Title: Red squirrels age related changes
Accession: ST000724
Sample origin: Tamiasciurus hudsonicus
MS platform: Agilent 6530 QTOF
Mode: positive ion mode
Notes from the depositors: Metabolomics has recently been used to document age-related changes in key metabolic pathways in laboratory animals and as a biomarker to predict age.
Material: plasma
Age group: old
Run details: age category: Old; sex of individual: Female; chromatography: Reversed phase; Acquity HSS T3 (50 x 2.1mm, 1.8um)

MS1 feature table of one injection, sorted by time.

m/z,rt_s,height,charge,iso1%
255.197,1228,3.5e3,-,-
365.230,1228,1.2e4,1,19
317.210,1229,2.8e3,1,25
503.335,1230,1.1e4,1,32
381.257,1230,4.0e3,-,-
445.319,1230,3.4e3,-,-
200.202,1232,7.1e3,1,14
437.188,1232,7.4e3,1,27
453.158,1232,5.9e3,1,29
109.102,1232,2.9e3,-,-
81.070,1232,2.8e3,-,-
251.163,1233,1.1e4,1,15
121.099,1233,4.7e3,-,-
232.997,1233,4.6e3,-,-
149.133,1233,4.5e3,-,-
229.180,1233,3.5e3,-,-
483.195,1233,3.2e3,-,-
501.317,1233,3.0e3,-,-
95.086,1233,3.0e3,-,-
345.172,1233,3.2e3,-,-
142.971,1233,2.9e3,-,-
829.508,1235,7.2e3,1,58
428.275,1236,1.6e4,1,22
215.121,1236,4.9e3,2,33
454.353,1236,3.5e3,-,-
244.639,1237,1.7e4,2,32
447.247,1237,9.7e3,1,32
428.770,1237,8.1e3,2,43
463.224,1237,8.1e3,-,-
834.608,1237,7.9e3,1,54
855.542,1237,7.1e3,1,58
799.572,1237,5.2e3,1,60
337.245,1237,5.0e3,1,28
465.220,1237,4.9e3,1,34
632.411,1237,4.9e3,2,88
871.502,1237,4.3e3,1,50
870.496,1237,3.8e3,-,-
494.242,1237,3.6e3,-,-
493.249,1237,4.3e3,-,-
489.238,1237,4.1e3,1,48
854.582,1238,8.2e3,-,-
831.597,1238,7.0e3,1,58
853.580,1238,1.4e4,1,55
163.076,1238,4.5e3,-,-
440.338,1238,3.9e3,1,35
349.234,1238,3.6e3,-,-
301.217,1239,6.9e3,1,28
405.300,1239,6.4e3,1,28
867.593,1239,3.7e3,-,-
337.238,1239,7.5e3,1,21
365.225,1239,6.5e3,1,24
359.221,1241,6.3e3,-,-
142.969,1241,3.8e3,-,-
319.227,1242,8.2e3,1,22
375.288,1242,3.1e3,1,33
339.247,1242,2.8e3,-,-
339.194,1242,3.9e3,1,28
317.211,1243,1.2e4,1,24
415.282,1243,4.6e3,1,33
398.326,1243,4.6e3,-,-
357.278,1243,1.0e4,1,31
277.210,1243,5.0e3,-,-
300.289,1244,4.8e3,-,-
140.994,1244,3.8e3,-,-
289.157,1244,7.4e3,-,-
267.179,1244,2.9e3,-,-
333.206,1246,7.8e3,-,-
567.163,1246,3.1e3,1,38
140.990,1248,3.6e3,-,-
149.023,1249,1.1e4,1,9
397.221,1249,9.2e3,1,23
579.293,1249,4.2e3,1,33
57.071,1249,3.7e3,-,-
249.183,1249,3.5e3,1,23
351.248,1251,2.8e3,-,-
186.983,1251,4.7e3,-,-
351.251,1251,3.7e3,-,-
373.241,1251,2.9e3,-,-
140.992,1252,3.6e3,-,-
211.110,1252,3.6e3,-,-
446.348,1253,1.7e4,1,30
339.251,1253,1.8e4,1,23
313.145,1253,1.1e4,1,22
91.055,1253,3.2e3,-,-
385.222,1254,8.1e3,1,22
517.278,1256,3.0e3,1,33
463.270,1257,9.2e3,1,32
291.226,1257,4.4e3,1,23
205.086,1258,1.7e4,1,15
149.023,1258,1.4e4,1,10
579.294,1258,7.4e3,1,39
469.294,1259,1.2e4,1,31
429.301,1259,4.4e3,1,28
353.231,1259,4.6e3,-,-
445.292,1259,3.3e3,-,-
330.338,1259,3.1e3,-,-
387.282,1260,3.1e3,-,-
145.955,1261,4.5e3,-,-
265.182,1261,3.6e3,-,-
315.197,1262,1.0e4,1,21
